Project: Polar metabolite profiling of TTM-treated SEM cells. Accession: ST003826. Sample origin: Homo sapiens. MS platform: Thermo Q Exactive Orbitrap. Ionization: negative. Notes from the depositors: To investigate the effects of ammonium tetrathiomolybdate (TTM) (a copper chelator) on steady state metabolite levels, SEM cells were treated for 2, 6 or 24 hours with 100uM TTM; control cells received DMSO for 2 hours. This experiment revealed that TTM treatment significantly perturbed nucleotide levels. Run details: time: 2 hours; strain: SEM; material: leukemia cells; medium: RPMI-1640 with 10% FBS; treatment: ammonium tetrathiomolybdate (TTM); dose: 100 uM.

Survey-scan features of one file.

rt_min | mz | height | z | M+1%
8.62 | 426.937 | 3.5e6 | - | -
8.62 | 431.049 | 3.1e6 | - | -
8.62 | 283.012 | 1.9e6 | - | -
8.62 | 165.028 | 1.7e6 | - | -
8.62 | 138.986 | 1.4e6 | - | -
8.62 | 276.987 | 1.3e6 | - | -
8.62 | 155.000 | 1.2e6 | - | -
8.62 | 234.061 | 1.1e6 | - | -
8.62 | 260.992 | 1.1e6 | - | -
8.62 | 206.067 | 9.0e5 | - | -
8.62 | 139.984 | 8.9e5 | - | -
8.64 | 223.045 | 2.6e6 | - | -
8.64 | 431.104 | 9.3e5 | - | -
8.64 | 429.088 | 9.1e5 | - | -
8.64 | 171.006 | 8.9e5 | - | -
8.64 | 390.104 | 6.6e5 | - | -
8.64 | 391.088 | 5.4e5 | - | -
8.64 | 401.093 | 5.3e5 | - | -
8.64 | 123.061 | 4.9e5 | - | -
8.64 | 77.267 | 3.9e5 | - | -
8.64 | 109.029 | 3.5e5 | - | -
8.66 | 130.051 | 3.3e6 | - | -
8.66 | 364.057 | 3.0e6 | - | -
8.66 | 362.041 | 2.8e6 | - | -
8.66 | 293.068 | 1.1e6 | - | -
8.66 | 373.014 | 9.5e5 | - | -
8.66 | 318.095 | 7.9e5 | - | -
8.66 | 342.082 | 6.9e5 | - | -
8.66 | 249.025 | 6.5e5 | - | -
8.66 | 108.045 | 6.4e5 | - | -
8.66 | 171.102 | 6.4e5 | - | -
8.66 | 100.040 | 5.5e5 | - | -
8.66 | 356.036 | 5.0e5 | - | -
8.68 | 301.077 | 3.1e6 | 1 | 17
8.68 | 280.028 | 1.2e6 | - | -
8.68 | 422.143 | 1.2e6 | - | -
8.68 | 284.040 | 3.6e5 | - | -
8.68 | 178.991 | 2.6e5 | - | -
8.70 | 164.984 | 1.2e6 | - | -
8.70 | 172.025 | 4.9e5 | - | -
8.72 | 451.021 | 1.2e6 | - | -
8.72 | 369.044 | 8.1e5 | - | -
8.72 | 421.062 | 6.1e5 | - | -
8.72 | 327.028 | 6.0e5 | - | -
8.72 | 143.035 | 5.6e5 | - | -
8.72 | 123.009 | 5.5e5 | - | -
8.73 | 421.011 | 1.6e6 | - | -
8.73 | 165.052 | 1.2e6 | - | -
8.73 | 88.040 | 1.1e6 | - | -
8.73 | 353.018 | 1.0e6 | - | -
8.73 | 191.036 | 9.9e5 | - | -
8.73 | 166.040 | 9.4e5 | - | -
8.73 | 220.082 | 9.3e5 | - | -
8.73 | 165.059 | 8.1e5 | - | -
8.73 | 252.033 | 7.6e5 | - | -
8.73 | 165.024 | 6.3e5 | - | -
8.73 | 84.770 | 3.9e5 | - | -
8.73 | 196.054 | 3.7e5 | - | -
8.75 | 372.022 | 2.5e6 | 1 | 19
8.75 | 145.051 | 2.3e6 | - | -
8.75 | 157.051 | 8.5e5 | - | -
8.75 | 168.984 | 8.4e5 | - | -
8.75 | 81.046 | 7.2e5 | - | -
8.75 | 218.924 | 7.0e5 | - | -
8.75 | 165.056 | 6.3e5 | - | -
8.75 | 403.109 | 5.9e5 | - | -
8.75 | 406.098 | 4.6e5 | - | -
8.75 | 255.991 | 4.5e5 | - | -
8.77 | 166.998 | 1.8e6 | - | -
8.77 | 239.019 | 4.9e5 | - | -
8.77 | 199.170 | 4.9e5 | - | -
8.77 | 181.991 | 4.1e5 | - | -
8.77 | 307.056 | 4.0e5 | - | -
8.77 | 368.072 | 3.8e5 | - | -
8.79 | 272.088 | 1.9e6 | 1 | 21
8.79 | 88.040 | 1.6e6 | - | -
8.79 | 168.012 | 1.3e6 | - | -
8.79 | 187.022 | 1.1e6 | - | -
8.79 | 238.065 | 8.5e5 | - | -
8.79 | 135.040 | 8.3e5 | - | -
8.79 | 373.098 | 7.8e5 | - | -
8.79 | 344.008 | 4.7e5 | - | -
8.79 | 367.058 | 4.5e5 | - | -
8.79 | 204.051 | 3.8e5 | - | -
8.79 | 352.096 | 3.4e5 | - | -
8.81 | 267.072 | 8.7e5 | - | -
8.81 | 519.100 | 4.9e5 | - | -
8.81 | 221.066 | 3.9e5 | - | -
8.83 | 266.087 | 1.4e6 | - | -
8.83 | 395.063 | 7.7e5 | - | -
8.83 | 366.072 | 6.5e5 | - | -
8.83 | 296.041 | 6.0e5 | - | -
8.83 | 283.264 | 6.0e5 | - | -
8.83 | 194.038 | 5.8e5 | - | -
8.83 | 322.086 | 4.8e5 | - | -
8.85 | 332.075 | 2.7e6 | - | -
8.85 | 143.071 | 4.1e5 | - | -
8.85 | 165.063 | 3.8e5 | - | -
8.85 | 136.863 | 2.9e5 | - | -
8.85 | 266.059 | 2.9e5 | - | -
